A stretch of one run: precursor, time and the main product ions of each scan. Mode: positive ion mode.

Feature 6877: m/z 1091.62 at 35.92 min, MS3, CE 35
381.381;137 481.343;155 509.612;469 527.570;85 544.632;170 548.384;95 591.453;152 619.807;77 620.569;206 637.585;297 670.555;59 693.584;151 707.596;196 711.517;181 723.492;84 743.836;113 747.943;280 748.622;424 765.945;196 782.681;76 800.544;160 807.690;108 824.614;125 833.709;127 878.267;206 895.586;561 904.608;85 905.405;104 907.399;142 939.585;58 976.706;90 994.806;76 1047.372;138 1056.652;434 1073.620;555 1074.539;999

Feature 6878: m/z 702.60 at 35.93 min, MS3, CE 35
382.336;213 618.080;31 627.226;82 633.977;203 651.944;59 660.469;370 661.098;45 666.367;179 675.511;999 676.279;373 684.466;866 685.683;97 693.636;597

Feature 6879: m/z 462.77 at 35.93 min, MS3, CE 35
153.979;81 181.258;59 217.249;294 244.909;458 245.976;184 253.174;28 294.464;189 311.870;94 384.005;165 428.959;386 434.666;267 439.716;221 440.723;999 441.680;48 445.120;91 450.797;992 457.326;31 459.958;16

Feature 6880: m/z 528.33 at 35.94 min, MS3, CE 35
183.148;31 199.214;36 211.172;267 217.100;156 257.350;18 267.957;109 294.240;111 300.215;121 312.253;999 318.189;857 337.396;144 365.114;77 409.396;38 413.681;84 452.553;14 484.327;42 510.443;659

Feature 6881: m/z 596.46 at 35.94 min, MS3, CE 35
199.079;130 312.338;102 351.402;372 368.978;162 454.175;77 480.135;76 497.439;229 568.680;134 578.292;287 579.295;999

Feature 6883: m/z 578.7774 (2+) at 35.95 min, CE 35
234.965;18 325.303;46 349.233;13 460.273;34 461.243;21 478.322;145 491.559;14 505.380;54 535.445;326 546.458;16 548.098;13 561.063;254 562.074;27 565.169;37 566.982;13 568.172;26 569.942;999 592.462;35 604.567;35 605.407;69 622.300;308 641.723;11 656.976;29 659.600;13 662.029;16 679.470;290 682.841;15 717.835;13 740.299;14 808.519;62 815.419;16 832.513;85 922.546;80 991.548;19 992.560;22 1009.526;192

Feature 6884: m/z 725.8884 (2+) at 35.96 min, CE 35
230.258;109 247.127;168 360.303;176 497.081;105 544.479;146 546.336;163 562.960;80 583.353;166 603.026;260 603.770;77 608.425;92 651.424;204 652.346;85 660.073;326 678.286;103 702.868;91 708.597;382 711.254;201 712.061;110 715.236;104 740.639;176 831.447;94 848.152;109 848.759;113 864.396;135 868.545;167 907.132;181 907.844;132 908.662;72 978.567;138 979.568;119 1091.631;999 1092.690;339 1204.669;847 1205.693;412 1305.676;124

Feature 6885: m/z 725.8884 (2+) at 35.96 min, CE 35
247.145;95 360.254;230 455.307;84 544.202;177 546.580;99 554.483;117 562.965;127 583.216;219 594.915;108 603.237;338 643.046;100 651.817;196 660.045;522 660.854;133 683.165;113 694.761;112 702.622;110 708.717;161 711.411;289 712.487;202 713.384;228 740.461;248 741.448;97 744.883;117 842.261;88 845.923;107 868.630;233 907.479;426 908.588;142 978.535;249 979.640;300 1091.643;930 1092.694;504 1093.808;99 1204.750;999 1205.791;447

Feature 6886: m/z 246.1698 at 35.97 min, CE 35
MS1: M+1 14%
84.905;237 144.220;11 168.616;37 187.087;999

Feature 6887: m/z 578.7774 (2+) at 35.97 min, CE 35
325.210;14 460.291;22 461.349;17 478.218;142 479.222;12 496.361;13 505.516;47 535.376;192 536.396;50 539.171;16 547.095;13 552.542;23 561.127;117 561.978;51 564.820;19 568.535;17 570.098;999 570.939;49 592.414;20 605.399;49 606.348;15 622.344;184 623.342;31 662.602;13 679.355;210 680.363;53 686.548;17 808.424;29 809.650;12 832.520;58 833.512;14 922.546;62 923.458;18 992.667;14 1009.516;104 1010.617;33

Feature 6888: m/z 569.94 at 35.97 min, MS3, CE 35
210.881;29 212.392;76 216.969;31 286.258;21 291.271;22 297.296;34 307.248;18 314.356;38 325.399;69 331.216;63 332.287;43 405.339;21 418.129;37 422.325;35 439.130;15 442.294;24 443.595;51 454.385;23 456.192;226 464.860;250 473.996;33 484.284;18 487.503;54 490.469;25 504.698;20 505.897;71 513.406;286 518.518;26 531.636;58 535.400;239 546.898;235 547.767;99 549.586;64 552.172;248 560.961;999 561.745;48

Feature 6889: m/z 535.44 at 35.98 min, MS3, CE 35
183.336;12 211.049;63 212.135;48 263.317;27 307.571;41 308.471;27 309.133;22 324.393;156 325.222;72 393.562;23 394.284;39 405.193;81 422.236;405 438.136;14 449.318;26 490.165;79 502.968;17 507.387;831 518.303;999

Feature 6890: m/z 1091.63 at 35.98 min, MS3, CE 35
300.666;87 325.192;154 509.793;146 527.553;414 619.530;373 635.853;43 637.240;126 672.347;140 672.966;95 747.717;81 748.537;244 765.258;397 782.747;573 807.499;306 818.641;81 824.187;64 835.682;197 853.484;222 878.372;171 970.831;126 978.794;274 1020.844;49 1047.426;183 1063.617;127 1073.633;968 1074.581;999

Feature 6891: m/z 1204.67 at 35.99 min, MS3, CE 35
494.376;772 544.457;162 552.396;234 566.732;353 583.468;214 594.693;458 600.169;198 622.795;999 693.693;128 694.622;261 711.157;425 732.763;226 733.613;360 750.640;429 785.749;494 815.953;134 817.527;180 824.578;553 860.737;355 861.707;235 878.746;561 896.532;151 902.706;330 907.852;219 937.606;259 978.657;699 979.935;223 991.800;127 1008.604;149 1020.636;372 1057.991;149 1059.884;412 1076.442;312 1170.279;204 1186.875;743 1187.803;600

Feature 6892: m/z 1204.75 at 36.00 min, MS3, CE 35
424.200;74 622.525;745 643.501;93 707.556;242 711.761;105 717.596;227 750.569;482 807.563;663 820.102;176 861.508;477 862.161;90 907.716;188 920.507;137 928.788;214 937.838;108 946.784;107 948.478;212 975.881;242 978.543;431 1008.789;95 1062.116;80 1107.511;140 1125.636;107 1159.390;122 1176.713;339 1186.667;999 1187.633;562

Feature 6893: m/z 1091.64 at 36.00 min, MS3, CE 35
381.138;80 394.140;245 481.229;146 509.553;855 521.211;158 541.391;115 575.367;174 583.668;594 619.290;239 620.559;61 638.308;107 666.364;364 694.594;143 711.433;162 730.887;180 744.366;113 747.403;224 748.379;800 765.705;188 800.461;132 804.262;68 824.752;768 835.556;178 895.426;471 907.905;701 918.005;109 921.227;252 928.484;124 949.378;163 1046.209;328 1056.446;240 1072.352;145 1073.890;999 1074.810;500

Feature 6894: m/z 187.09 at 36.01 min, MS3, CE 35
56.910;14 84.897;999 105.195;14 168.473;137

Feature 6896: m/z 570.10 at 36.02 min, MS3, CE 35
211.137;52 212.022;29 217.178;28 225.245;27 286.144;39 325.256;35 331.139;187 332.121;77 422.284;72 425.412;76 442.479;35 447.830;56 456.013;75 460.186;32 464.809;348 478.997;34 487.432;124 496.397;119 504.701;106 505.477;71 507.338;51 512.463;40 513.530;311 518.560;29 535.478;673 536.271;97 538.564;31 544.309;29 546.864;141 547.691;269 548.794;39 552.420;234 556.238;31 561.190;999 561.948;273 563.003;54

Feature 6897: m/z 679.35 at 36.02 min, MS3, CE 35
322.099;42 330.149;69 355.370;17 378.251;12 394.301;22 422.469;13 450.515;35 451.455;20 452.518;10 462.451;74 468.467;68 469.449;29 480.284;64 535.564;56 564.693;18 566.353;93 576.457;21 587.464;22 592.618;86 627.423;24 634.081;55 644.226;167 661.379;999 662.585;495

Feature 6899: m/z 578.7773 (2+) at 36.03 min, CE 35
325.210;29 349.196;19 460.239;20 461.377;35 478.281;175 496.311;18 505.390;51 535.438;342 547.226;14 548.285;11 551.927;10 552.636;13 561.038;288 562.059;24 564.822;10 565.439;35 568.219;12 569.967;999 587.394;10 592.363;32 604.438;44 605.417;59 622.251;257 638.080;13 661.260;22 679.402;276 808.502;54 814.537;11 815.637;14 832.482;94 861.238;10 922.460;92 991.603;34 992.622;16 1009.597;142

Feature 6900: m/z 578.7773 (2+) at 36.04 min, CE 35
235.113;18 325.191;25 460.115;18 461.285;11 465.607;11 478.260;158 479.241;16 505.506;38 535.340;284 536.330;55 546.661;12 552.589;11 561.017;140 561.923;55 565.382;23 570.083;999 571.023;64 592.413;27 604.324;12 605.165;40 622.248;210 623.403;27 624.503;12 641.869;27 661.329;13 674.160;23 679.329;208 680.431;66 808.477;52 815.489;13 832.489;39 833.483;11 922.501;80 923.558;23 1009.514;136 1010.528;47

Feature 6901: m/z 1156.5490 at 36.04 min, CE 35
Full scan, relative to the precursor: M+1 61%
405.351;35 422.170;53 507.404;76 535.460;172 581.400;40 592.299;53 598.457;64 622.338;50 679.489;37 735.415;57 781.420;58 790.446;82 796.388;37 799.548;53 808.461;177 814.581;80 815.449;49 832.364;999 904.479;48 905.563;40 910.438;40 911.547;53 922.490;225 928.733;58 929.465;53 946.542;272 991.483;56 992.516;73 1009.269;134 1031.710;37 1043.525;250 1103.481;41 1120.604;74 1121.397;122 1138.594;421 1139.615;420

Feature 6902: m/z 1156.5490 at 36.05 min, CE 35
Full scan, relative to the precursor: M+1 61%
507.272;71 535.456;141 598.385;60 604.452;55 622.354;64 695.434;57 790.410;69 791.350;58 797.451;79 808.366;139 809.416;75 814.478;124 815.341;102 832.406;999 833.422;499 904.479;66 905.506;67 906.580;79 922.461;233 923.538;105 928.633;102 929.542;86 946.397;346 947.529;208 991.611;121 992.539;145 1009.519;139 1010.573;87 1043.570;219 1044.571;121 1120.674;94 1121.533;117 1122.531;80 1138.567;488 1139.616;725 1140.679;334

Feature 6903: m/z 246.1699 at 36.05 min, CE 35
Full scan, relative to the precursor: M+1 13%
84.940;286 144.040;20 168.570;26 186.977;999

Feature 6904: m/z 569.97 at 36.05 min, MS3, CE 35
244.997;63 286.162;58 314.248;63 325.248;71 331.310;147 332.334;61 407.750;58 418.422;71 422.307;72 430.935;42 433.268;50 442.215;37 443.365;43 455.904;166 460.471;46 461.297;30 462.359;35 464.841;150 465.541;69 478.291;43 481.193;38 487.265;121 496.508;116 504.152;117 504.928;104 507.238;28 513.359;235 518.304;38 535.444;463 538.531;47 547.304;198 548.149;54 549.339;35 551.950;480 561.050;999 561.835;28

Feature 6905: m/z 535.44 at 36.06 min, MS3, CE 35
211.000;185 211.948;63 229.119;18 263.923;27 294.862;46 296.333;40 307.287;45 308.402;86 324.061;231 325.282;68 405.232;91 420.476;19 421.648;51 422.284;552 449.390;130 490.434;253 500.128;38 506.994;89 507.603;565 516.984;13 518.297;999

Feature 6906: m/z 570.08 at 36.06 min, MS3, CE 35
211.245;57 212.264;38 297.105;47 325.428;57 331.172;263 332.094;76 410.636;36 433.664;29 442.231;76 443.186;77 456.040;51 456.999;76 460.262;45 464.963;314 494.311;46 496.418;204 497.150;65 504.645;75 505.404;38 507.295;59 513.484;436 517.614;36 518.406;68 526.047;32 535.387;675 536.355;160 537.555;37 538.573;34 543.762;65 547.425;152 548.372;68 552.192;325 552.904;56 559.235;29 561.126;999 562.075;54

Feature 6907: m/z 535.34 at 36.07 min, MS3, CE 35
182.965;14 211.162;50 211.965;55 308.255;77 324.307;105 325.294;44 394.237;53 405.115;161 420.931;38 421.664;28 422.305;428 449.148;78 490.494;53 507.294;532 518.404;999 521.283;11

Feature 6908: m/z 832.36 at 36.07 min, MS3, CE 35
268.209;124 363.482;71 425.305;149 440.183;98 448.382;133 458.119;171 466.501;87 484.374;419 496.122;90 535.620;214 542.113;73 553.179;225 563.154;204 565.305;121 569.125;62 580.577;96 581.334;276 598.388;473 604.510;234 605.472;152 612.395;83 616.544;168 622.376;751 650.288;202 657.457;121 667.381;433 668.361;770 681.643;68 700.518;64 735.420;163 745.664;102 778.359;120 796.218;72 797.450;307 814.451;999 815.455;500

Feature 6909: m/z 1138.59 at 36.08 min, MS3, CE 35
532.984;66 534.472;163 535.545;106 557.526;44 581.407;92 604.329;188 644.033;59 667.864;157 677.283;115 744.522;36 778.819;100 790.382;72 791.710;103 796.472;89 808.004;69 814.517;999 878.351;166 904.473;208 911.386;226 912.012;22 922.505;338 928.531;198 929.452;45 973.673;38 974.473;47 988.258;33 1025.365;41 1036.318;72 1069.648;183 1085.866;72 1102.910;125 1120.516;591 1121.604;372

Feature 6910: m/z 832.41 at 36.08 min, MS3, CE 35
268.181;67 325.212;65 360.990;66 391.611;125 392.743;263 407.580;67 448.392;144 466.404;61 475.399;82 484.420;143 518.113;73 535.261;351 553.358;63 563.617;64 565.421;73 580.011;79 581.134;174 586.303;336 587.444;117 598.362;350 604.279;320 605.375;196 622.246;288 632.640;175 639.938;75 650.340;378 667.845;575 668.585;180 685.515;107 703.476;146 778.425;91 784.161;79 796.398;396 797.493;366 814.570;999 815.585;576

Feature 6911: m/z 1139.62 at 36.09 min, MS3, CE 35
436.925;91 448.995;56 512.104;131 581.235;111 587.443;140 605.262;195 676.048;92 690.467;158 718.509;86 785.342;114 790.302;57 797.614;84 798.582;95 808.276;98 810.466;65 814.614;347 815.513;795 824.592;62 832.454;168 860.517;160 887.626;60 912.574;111 922.371;61 923.397;125 929.410;448 973.265;157 974.603;91 991.766;119 992.583;89 1025.840;216 1026.653;192 1091.459;95 1093.532;58 1120.150;79 1121.533;999 1122.674;258

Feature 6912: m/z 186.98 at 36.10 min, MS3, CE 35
84.919;999 167.075;44 168.690;80

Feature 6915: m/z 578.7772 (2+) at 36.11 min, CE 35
235.111;18 325.223;19 331.097;13 349.092;16 460.209;10 461.274;27 478.227;125 496.506;16 505.377;59 535.426;316 561.124;192 561.931;33 565.261;32 569.959;999 592.424;26 604.279;45 605.376;47 622.238;249 661.511;15 679.359;221 808.446;58 832.378;56 922.581;96 991.456;14 1009.502;154

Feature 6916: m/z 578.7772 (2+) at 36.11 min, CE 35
235.046;11 325.255;20 349.007;12 460.209;11 461.234;22 478.217;151 479.207;20 505.476;34 535.356;242 536.423;46 552.873;19 561.160;148 561.912;70 565.302;36 570.154;999 592.207;35 604.349;17 605.219;49 606.331;12 622.252;170 623.245;29 661.439;13 679.389;186 680.518;62 808.495;37 809.481;17 832.539;66 833.440;14 922.457;55 923.478;23 992.444;14 1009.495;101 1010.667;36

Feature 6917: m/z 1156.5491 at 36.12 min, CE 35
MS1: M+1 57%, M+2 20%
422.336;33 462.305;41 507.356;39 535.418;151 581.428;42 592.365;43 598.428;64 605.308;39 622.324;57 667.480;38 668.382;39 694.653;31 695.393;36 735.477;46 790.457;79 808.456;160 814.531;66 815.468;69 832.495;999 905.513;73 910.409;32 922.551;195 928.457;63 929.475;69 946.522;330 974.617;52 991.503;53 992.491;63 1009.568;121 1025.505;38 1043.534;224 1103.418;39 1120.404;77 1121.454;109 1138.588;527 1139.543;540

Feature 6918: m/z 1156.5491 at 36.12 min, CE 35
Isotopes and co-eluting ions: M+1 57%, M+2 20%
535.359;164 536.421;54 581.448;52 598.349;95 605.359;45 622.347;75 668.404;44 695.395;46 712.215;50 790.386;112 791.415;92 808.489;145 814.524;71 815.407;54 832.441;999 833.420;336 905.490;53 922.492;198 923.600;91 928.365;82 929.351;144 946.437;371 947.406;160 991.482;90 992.502;95 993.485;47 1009.441;104 1010.499;54 1043.472;210 1044.566;115 1120.568;81 1121.581;86 1122.467;84 1138.615;464 1139.569;735 1140.605;263

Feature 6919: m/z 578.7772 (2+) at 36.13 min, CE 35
325.259;18 461.138;23 478.219;151 479.267;21 496.653;15 505.656;42 535.341;223 536.427;95 537.342;10 552.614;11 561.238;102 561.917;72 565.321;20 570.144;999 570.959;193 592.385;14 593.479;13 604.322;12 605.307;40 606.439;17 622.286;191 623.335;60 679.396;176 680.441;95 808.485;25 809.487;20 832.414;47 833.493;27 922.529;53 923.683;22 1009.519;83 1010.587;67 1011.673;12

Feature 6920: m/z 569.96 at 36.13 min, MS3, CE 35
217.145;39 314.224;82 325.247;71 331.263;248 332.015;75 405.023;39 417.840;80 422.267;54 424.181;31 440.141;64 441.885;64 442.618;34 446.871;51 456.307;49 456.950;89 460.228;38 464.970;144 473.880;70 493.079;43 496.381;275 504.534;158 507.520;117 513.420;296 514.434;29 526.402;36 529.340;28 535.381;684 547.125;224 548.375;64 551.081;26 551.851;120 552.496;163 553.293;34 559.462;31 560.911;999 561.593;109

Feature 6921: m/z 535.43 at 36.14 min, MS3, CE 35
183.096;11 211.127;80 212.041;75 229.767;21 238.454;17 290.234;12 307.453;17 308.332;13 324.097;161 325.259;111 394.379;74 404.051;13 405.219;191 422.287;515 438.315;17 449.349;20 490.335;30 506.867;29 507.470;891 517.825;71 518.431;999

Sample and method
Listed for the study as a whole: food metagenome, blank sample
Instrument: LTQ-FT (Thermo Fisher Scientific)
This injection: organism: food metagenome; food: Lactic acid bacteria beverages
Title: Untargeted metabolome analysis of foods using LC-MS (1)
